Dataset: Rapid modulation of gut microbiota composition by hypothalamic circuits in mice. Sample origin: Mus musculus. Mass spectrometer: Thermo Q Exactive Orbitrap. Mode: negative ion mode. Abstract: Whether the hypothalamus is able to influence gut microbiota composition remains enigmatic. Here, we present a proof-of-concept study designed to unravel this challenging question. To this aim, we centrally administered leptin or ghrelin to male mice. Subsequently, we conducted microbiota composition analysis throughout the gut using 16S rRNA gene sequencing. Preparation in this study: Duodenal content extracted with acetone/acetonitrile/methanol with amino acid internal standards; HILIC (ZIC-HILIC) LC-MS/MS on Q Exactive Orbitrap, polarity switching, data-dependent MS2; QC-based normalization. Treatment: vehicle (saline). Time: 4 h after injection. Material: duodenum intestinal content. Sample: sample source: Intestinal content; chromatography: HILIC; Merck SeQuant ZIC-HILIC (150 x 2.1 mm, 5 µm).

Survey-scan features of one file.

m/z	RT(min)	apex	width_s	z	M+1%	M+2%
140.987	16.90	3.9e5	292	-	-	-
218.965	16.90	1.6e5	301	-	-	-
127.016	16.90	1.4e5	195	-	-	-
172.959	16.90	1.1e5	35	-	-	-
185.013	16.90	1.1e5	19	-	-	-
236.954	16.90	5.6e4	19	-	-	-
376.279	16.90	3.7e4	32	-	-	-
280.236	16.90	3.1e4	38	-	-	-
145.099	16.95	5.2e5	19	-	-	-
75.009	16.95	5.1e5	440	-	-	-
91.027	16.95	4.1e5	16	-	-	-
273.020	16.95	3.4e5	67	-	-	-
208.935	16.95	1.6e5	26	-	-	-
291.029	16.95	1.2e5	13	-	-	-
213.086	16.95	7.3e4	16	-	-	-
210.932	16.95	6.5e4	54	-	-	-
142.983	16.95	6.4e4	51	-	-	-
217.992	16.95	6.2e4	99	-	-	-
255.010	16.95	6.1e4	42	-	-	-
163.041	16.95	4.0e4	48	-	-	-
237.951	16.95	3.9e4	51	-	-	-
243.062	16.95	3.0e4	29	-	-	-
155.875	16.95	2.3e4	22	-	-	-
282.121	17.00	6.0e4	13	-	-	-
187.009	17.00	3.6e4	19	-	-	-
90.912	17.00	3.6e4	19	-	-	-
249.942	17.00	3.4e4	61	-	-	-
68.996	17.06	3.6e5	41	-	-	-
145.951	17.06	4.4e4	87	-	-	-
88.989	17.06	4.4e4	119	-	-	-
311.223	17.06	3.1e4	32	-	-	-
91.028	17.11	3.8e5	19	-	-	-
82.947	17.11	5.4e4	77	-	-	-
239.115	17.16	9.1e4	13	-	-	-
114.057	17.16	4.3e4	64	-	-	-
162.984	17.16	4.1e4	106	-	-	-
91.097	17.16	4.0e4	29	-	-	-
255.110	17.22	6.9e5	13	-	-	-
91.028	17.22	4.3e5	13	-	-	-
143.072	17.22	3.5e4	64	-	-	-
159.973	17.27	7.4e4	71	-	-	-
164.958	17.27	6.8e4	54	-	-	-
296.982	17.27	6.4e4	51	-	-	-
127.053	17.27	3.5e4	22	-	-	-
169.063	17.27	3.3e4	29	-	-	-
168.044	17.27	2.4e4	19	-	-	-
181.939	17.32	8.2e4	80	-	-	-
220.963	17.32	4.7e4	67	-	-	-
176.918	17.32	4.2e4	29	-	-	-
84.944	17.32	4.1e4	128	-	-	-
306.077	17.32	3.3e4	26	-	-	-
138.861	17.32	2.7e4	26	-	-	-
154.059	17.38	6.0e4	22	-	-	-
90.985	17.38	5.5e4	22	-	-	-
226.997	17.38	5.3e4	39	-	-	-
113.050	17.38	5.1e4	61	-	-	-
159.966	17.38	4.7e4	109	-	-	-
228.980	17.38	3.0e4	29	-	-	-
168.888	17.38	2.5e4	19	-	-	-
90.980	17.43	3.7e5	29	-	-	-
235.927	17.43	4.7e4	26	-	-	-
116.909	17.43	4.2e4	80	-	-	-
112.042	17.43	4.0e4	26	-	-	-
183.005	17.43	3.2e4	64	-	-	-
227.141	17.43	2.7e4	26	-	-	-
231.944	17.54	5.1e4	22	-	-	-
160.898	17.54	2.3e4	45	-	-	-
68.996	17.59	3.7e5	52	-	-	-
282.121	17.59	2.5e5	13	-	-	-
153.032	17.59	4.0e4	154	-	-	-
92.011	17.64	9.9e4	112	-	-	-
331.101	17.64	6.5e4	13	-	-	-
73.971	17.64	3.0e4	99	-	-	-
299.919	17.64	2.9e4	29	-	-	-
162.895	17.64	2.0e4	29	-	-	-
211.084	17.70	2.8e5	26	-	-	-
98.026	17.70	5.1e4	13	-	-	-
353.083	17.70	4.8e4	19	-	-	-
275.906	17.70	3.8e4	42	-	-	-
451.271	17.70	3.3e4	16	-	-	-
243.063	17.70	2.9e4	23	-	-	-
91.028	17.75	3.4e5	23	-	-	-
241.095	17.75	3.1e5	23	-	-	-
268.105	17.75	2.9e5	23	-	-	-
229.006	17.75	8.1e4	93	-	-	-
274.079	17.75	7.5e4	16	-	-	-
164.949	17.75	4.8e4	103	-	-	-
114.991	17.75	4.5e4	45	-	-	-
182.898	17.75	3.2e4	23	-	-	-
68.995	17.81	3.1e5	19	-	-	-
91.014	17.81	1.5e5	96	-	-	-
92.929	17.81	5.8e4	13	-	-	-
144.047	17.81	4.9e4	141	-	-	-
115.016	17.81	4.9e4	67	-	-	-
90.981	17.86	4.2e5	35	-	-	-
248.922	17.86	1.7e5	103	-	-	-
240.911	17.86	4.8e4	99	-	-	-
88.005	17.86	4.0e4	19	-	-	-
221.903	17.86	3.4e4	154	-	-	-
228.999	17.91	1.8e5	45	-	-	-
